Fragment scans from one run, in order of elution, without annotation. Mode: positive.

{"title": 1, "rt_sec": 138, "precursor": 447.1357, "peak_list": [[101.0650,12.0],[113.0407,9.3],[140.0443,22.1],[144.0086,65.6],[166.0324,11.5],[171.0767,11.2],[179.0780,15.3],[184.0390,16.1],[207.0718,48.6],[208.0543,9.0],[217.0670,12.0],[234.0896,41.0],[264.2533,12.3],[342.1804,10.4],[350.0807,100.0],[351.0793,9.8],[390.1186,13.1],[426.0479,9.3]]}

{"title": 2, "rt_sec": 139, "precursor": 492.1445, "peak_list": [[86.0886,2.8],[135.0557,3.5],[150.0857,3.0],[151.0977,3.9],[182.0562,2.2],[280.1561,2.1],[283.1316,4.6],[284.1169,2.4],[291.0209,2.3],[314.0923,2.8],[316.1120,52.1],[317.1174,14.5],[327.1736,2.2],[392.9295,2.7],[489.1579,2.5],[490.0956,2.4],[490.1319,4.0],[492.1451,100.0]]}

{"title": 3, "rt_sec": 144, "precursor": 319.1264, "peak_list": [[122.0184,9.7],[149.0896,7.4],[150.0591,10.5],[153.1000,9.2],[158.0801,6.6],[167.1058,7.1],[170.0269,6.4],[170.1148,6.1],[173.0591,7.7],[176.1084,6.6],[203.0334,7.1],[231.1127,8.9],[259.1186,6.1],[273.1223,10.2],[279.1273,7.9],[300.1735,8.2],[301.1186,21.2],[319.1293,100.0]]}

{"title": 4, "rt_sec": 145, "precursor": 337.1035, "peak_list": [[128.0540,0.8],[133.0630,1.0],[149.0587,0.8],[176.0706,0.7],[193.1132,0.7],[227.1449,0.9],[228.9686,0.6],[236.9426,1.0],[258.1855,7.1],[267.1024,0.8],[271.1129,0.6],[287.0763,0.9],[291.0624,0.7],[316.9037,0.6],[318.1110,0.7],[327.0625,0.8],[335.1185,0.7],[337.1045,100.0]]}

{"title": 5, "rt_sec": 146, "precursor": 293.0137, "peak_list": [[83.0465,9.2],[104.0566,5.9],[109.1043,8.6],[115.0590,8.9],[123.0815,7.3],[132.0881,9.9],[133.0105,9.6],[147.0742,6.3],[166.0560,7.6],[175.1089,6.6],[200.1360,5.9],[237.0580,8.6],[238.1491,10.9],[251.8935,8.6],[275.1281,9.2],[291.0834,6.6],[291.1928,7.3],[293.0176,100.0]]}

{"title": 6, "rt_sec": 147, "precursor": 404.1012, "peak_list": [[81.0639,6.9],[86.0904,7.4],[175.1460,6.9],[204.0906,7.2],[204.1328,6.9],[211.1689,6.9],[227.1624,9.2],[228.0691,100.0],[229.0674,26.3],[230.0714,8.2],[238.1141,6.9],[256.0667,8.2],[257.3025,6.7],[280.2207,9.4],[283.1198,6.7],[336.1566,6.7],[380.0055,9.4],[402.2126,8.7]]}

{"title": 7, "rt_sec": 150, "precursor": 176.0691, "peak_list": [[98.9949,5.6],[100.0601,7.7],[113.0687,9.0],[130.0596,79.6],[131.9985,7.7],[134.0912,5.0],[136.9315,5.6],[138.0600,8.2],[143.9616,5.3],[148.0180,7.4],[150.9637,7.1],[153.0352,10.8],[157.0782,9.3],[167.0447,13.8],[172.9441,5.3],[176.0675,100.0]]}

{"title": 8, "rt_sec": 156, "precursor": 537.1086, "peak_list": [[219.1001,4.8],[236.1216,3.1],[271.0796,3.8],[274.0421,3.0],[274.1110,3.0],[291.1306,5.8],[293.0624,6.9],[297.0514,5.5],[315.0666,7.3],[317.0663,5.6],[325.0571,3.0],[337.1078,3.4],[343.0653,25.7],[344.0697,5.6],[345.0595,9.5],[345.1476,3.3],[361.0740,9.4],[537.1065,100.0]]}

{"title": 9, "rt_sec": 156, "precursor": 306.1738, "peak_list": [[85.0254,9.0],[95.0772,6.8],[158.0536,5.3],[165.0407,5.3],[167.1082,6.3],[187.0670,6.0],[187.1141,7.3],[188.0447,5.5],[191.1038,5.8],[198.0900,9.8],[199.1620,6.0],[224.0535,6.0],[226.1079,10.0],[247.0981,9.5],[250.9086,6.0],[255.1178,7.5],[287.1843,6.0],[306.1743,100.0]]}

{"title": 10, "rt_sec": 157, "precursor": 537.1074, "peak_list": [[203.0066,7.6],[207.1156,7.0],[223.0618,8.1],[231.1340,6.5],[287.0847,6.7],[295.0603,7.6],[315.0751,14.6],[317.0677,10.5],[338.1096,10.1],[343.0709,33.0],[344.0721,21.8],[346.0684,10.1],[361.0732,27.6],[446.1016,7.0],[466.0958,7.8],[476.8991,6.5],[519.0904,7.2],[537.1102,100.0]]}

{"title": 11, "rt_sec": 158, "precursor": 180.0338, "peak_list": [[119.0825,4.9],[137.1049,5.5],[141.9493,6.6],[149.0130,6.1],[160.0460,8.9],[163.1044,4.9],[165.0100,15.8],[165.0825,5.2],[166.0027,6.9],[180.0328,100.0]]}

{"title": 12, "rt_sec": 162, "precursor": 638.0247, "peak_list": [[145.0586,10.3],[186.0823,6.8],[214.0825,9.3],[232.0924,21.1],[303.1673,10.8],[313.1528,14.0],[314.1512,9.7],[331.1688,16.0],[444.2514,10.9],[515.2711,15.0],[543.3173,14.5],[572.8242,6.5],[613.3754,11.9],[629.3384,7.8],[632.0072,8.1],[632.3488,17.1],[632.3893,7.1],[638.0224,100.0]]}

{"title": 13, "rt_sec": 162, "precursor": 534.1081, "peak_list": [[164.1509,5.9],[179.0098,5.9],[273.0575,20.9],[302.9919,6.5],[311.0614,15.6],[313.0518,7.3],[327.0762,9.5],[337.1043,15.0],[340.0662,39.1],[341.0603,7.5],[342.0658,29.6],[358.0779,37.9],[360.0720,14.0],[362.1076,7.7],[367.0539,6.9],[431.8349,7.5],[441.1534,5.7],[534.1080,100.0]]}

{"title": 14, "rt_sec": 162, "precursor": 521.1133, "peak_list": [[150.1330,2.3],[189.0768,2.0],[205.0744,2.3],[325.1240,2.2],[327.0687,4.6],[337.1060,4.2],[342.0854,3.9],[342.7095,2.0],[344.0897,3.4],[344.1880,2.0],[345.0816,27.8],[346.0827,4.9],[347.0760,17.6],[348.0788,2.3],[379.0986,3.1],[399.1308,1.9],[518.1086,5.9],[521.1132,100.0]]}

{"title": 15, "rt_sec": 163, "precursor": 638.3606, "peak_list": [[145.0573,13.6],[232.0888,14.5],[303.1668,7.3],[313.1528,18.8],[328.7143,6.9],[331.1619,27.2],[337.1031,7.6],[444.2485,7.6],[486.3013,7.1],[515.2638,12.3],[515.7599,7.6],[543.3277,16.2],[552.0546,7.6],[572.3171,7.3],[632.0253,6.9],[632.3510,20.8],[632.6767,16.6],[638.3591,100.0]]}

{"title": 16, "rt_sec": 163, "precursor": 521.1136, "peak_list": [[137.0801,3.0],[221.9551,3.1],[234.0442,3.4],[245.1279,3.1],[285.3407,4.0],[287.0256,3.2],[337.0984,4.2],[342.0823,6.0],[345.0820,63.0],[346.0815,8.3],[347.0785,22.3],[348.0790,4.7],[365.1317,3.6],[435.0471,3.1],[457.8711,3.8],[518.1061,5.5],[518.1277,5.3],[521.1122,100.0]]}

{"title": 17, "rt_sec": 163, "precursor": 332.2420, "peak_list": [[107.0816,3.1],[135.1137,2.9],[149.0569,100.0],[149.0999,3.4],[150.0625,4.2],[170.1541,2.9],[211.0991,3.8],[253.1367,3.4],[255.1598,8.8],[260.1333,2.9],[263.9564,3.1],[272.1465,4.0],[295.1950,3.1],[314.1509,3.5],[330.1065,3.8],[330.2299,17.2],[330.2573,15.2],[332.2422,49.5]]}

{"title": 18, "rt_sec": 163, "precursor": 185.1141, "peak_list": [[84.9562,7.8],[101.9844,9.7],[107.0822,9.1],[122.9110,5.2],[123.1079,5.2],[125.0480,6.8],[130.0565,5.8],[144.9887,15.2],[153.0479,5.8],[163.1135,17.8],[163.9371,19.4],[166.0319,11.3],[166.0558,10.0],[170.0511,6.5],[181.1330,7.1],[181.9504,7.8],[182.0693,8.4],[185.1127,100.0]]}

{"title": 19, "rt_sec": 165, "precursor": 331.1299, "peak_list": [[109.0971,1.1],[149.0581,22.7],[150.0604,1.5],[161.0848,1.1],[205.0013,1.2],[217.1014,1.6],[235.0778,1.4],[258.1311,1.4],[272.1412,2.6],[283.1262,2.3],[284.1340,1.2],[296.1388,1.5],[297.1298,1.3],[298.1500,6.2],[299.1553,2.7],[316.1064,2.7],[317.1131,2.6],[331.1314,100.0]]}

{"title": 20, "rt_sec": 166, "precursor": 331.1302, "peak_list": [[149.0567,37.1],[150.0608,3.2],[150.0906,1.7],[153.1237,1.3],[180.0430,1.3],[205.1572,0.9],[258.1302,1.6],[259.1622,1.0],[272.1481,1.3],[273.1569,1.0],[283.1260,4.2],[297.1369,1.2],[298.1529,3.1],[299.1473,1.0],[311.1508,1.1],[316.1042,1.6],[329.2119,2.3],[331.1293,100.0]]}

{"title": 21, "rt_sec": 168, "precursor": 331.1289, "peak_list": [[120.0749,1.3],[123.0394,1.4],[149.0579,37.0],[150.0887,2.5],[153.1176,1.6],[258.1330,2.5],[265.1422,1.2],[272.1497,3.4],[273.1559,1.3],[283.1227,3.5],[285.0843,1.4],[293.1419,1.1],[298.1485,2.7],[315.1102,1.6],[316.1033,3.5],[329.1894,1.9],[329.2170,3.2],[331.1292,100.0]]}

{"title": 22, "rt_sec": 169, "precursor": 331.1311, "peak_list": [[149.0577,22.8],[150.0713,2.3],[168.0987,1.5],[169.1215,1.5],[257.1183,1.2],[258.1310,2.3],[271.1395,1.6],[272.1460,2.0],[282.1118,1.1],[283.1306,2.4],[284.1252,1.2],[297.1413,1.8],[298.1484,2.4],[316.1076,2.4],[317.1082,1.7],[329.1614,1.2],[329.2203,1.8],[331.1306,100.0]]}

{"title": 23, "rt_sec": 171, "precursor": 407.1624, "peak_list": [[174.0694,10.8],[180.9850,9.1],[231.1104,94.3],[232.1176,15.1],[233.0277,48.1],[234.0285,27.6],[235.0467,14.1],[245.0468,12.8],[246.8935,11.1],[249.1083,9.1],[274.1423,15.8],[277.0676,9.1],[294.0612,9.1],[321.0926,10.1],[322.0762,30.0],[335.0207,10.4],[367.1291,9.4],[407.1653,100.0]]}

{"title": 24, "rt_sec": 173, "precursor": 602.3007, "peak_list": [[126.0504,7.1],[138.0543,13.7],[144.0628,2.9],[165.0865,3.6],[168.0659,17.7],[186.0721,12.7],[187.0745,2.7],[204.0847,100.0],[205.0897,9.3],[222.0966,15.9],[283.2406,4.4],[284.2446,3.0],[331.2315,6.2],[426.7925,3.3],[428.2065,3.3],[439.7782,3.0],[544.6387,3.4],[597.0533,2.9]]}

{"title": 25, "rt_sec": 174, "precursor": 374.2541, "peak_list": [[81.0630,4.2],[121.0253,3.2],[133.0985,5.2],[137.1314,3.4],[149.0573,18.2],[176.0111,3.3],[195.1405,3.6],[208.0727,3.7],[211.9541,4.2],[245.0550,3.4],[266.0767,3.8],[269.0060,3.3],[297.1711,10.7],[297.9792,3.3],[305.1833,4.6],[317.9938,3.9],[359.0540,3.3],[374.2541,100.0]]}

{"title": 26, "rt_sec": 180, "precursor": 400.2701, "peak_list": [[85.0229,6.6],[95.0851,4.5],[131.0714,4.5],[151.0755,4.5],[161.0649,5.6],[161.1312,11.2],[179.1071,5.6],[231.1414,5.0],[239.1669,4.7],[266.1301,4.5],[295.1988,9.2],[296.8704,5.3],[313.9987,4.5],[330.9421,4.5],[337.0867,4.5],[339.1396,4.5],[387.1436,4.2],[400.2728,100.0]]}

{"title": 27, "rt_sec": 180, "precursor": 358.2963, "peak_list": [[94.0345,12.8],[144.0981,8.3],[150.0589,8.0],[163.0737,17.0],[176.9128,10.9],[177.1252,7.4],[179.1393,9.3],[187.0829,10.9],[216.1100,9.0],[223.0489,10.6],[240.1248,7.7],[263.0643,8.0],[269.1194,8.3],[279.1725,8.0],[281.0747,8.3],[298.1078,9.0],[339.0306,8.7],[358.2942,100.0]]}

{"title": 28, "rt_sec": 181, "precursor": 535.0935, "peak_list": [[199.1200,6.6],[210.0449,6.4],[236.8799,7.1],[275.2184,6.8],[284.1144,7.5],[313.0458,13.4],[314.0346,6.1],[314.0630,6.1],[315.0450,14.1],[341.0551,16.0],[359.0594,100.0],[359.1951,8.7],[360.0621,35.1],[361.0568,28.7],[361.0949,6.8],[403.0726,6.1],[532.3120,7.3],[535.0901,63.0]]}

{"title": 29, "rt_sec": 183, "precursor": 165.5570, "peak_list": [[84.9553,100.0],[117.0224,38.8],[124.0512,35.3],[125.0600,18.8],[125.1011,28.2],[125.9818,29.4],[126.0589,27.1],[127.0353,24.7],[143.9930,60.0],[148.0330,42.4],[148.0697,35.3],[152.0779,23.5],[155.0496,43.5]]}

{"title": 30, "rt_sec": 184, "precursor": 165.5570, "peak_list": [[84.9582,75.0],[94.0624,48.2],[121.1008,66.1],[138.0699,44.6],[148.0715,41.1],[149.0923,42.9],[157.0430,100.0],[160.0553,57.2]]}

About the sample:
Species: Homo sapiens
Acquired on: maXis
Study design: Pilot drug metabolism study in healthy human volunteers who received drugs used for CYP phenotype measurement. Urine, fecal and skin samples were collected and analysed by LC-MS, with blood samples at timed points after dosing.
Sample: material: urine; clinical group: healthy
Project: DrugMetabolism
Repository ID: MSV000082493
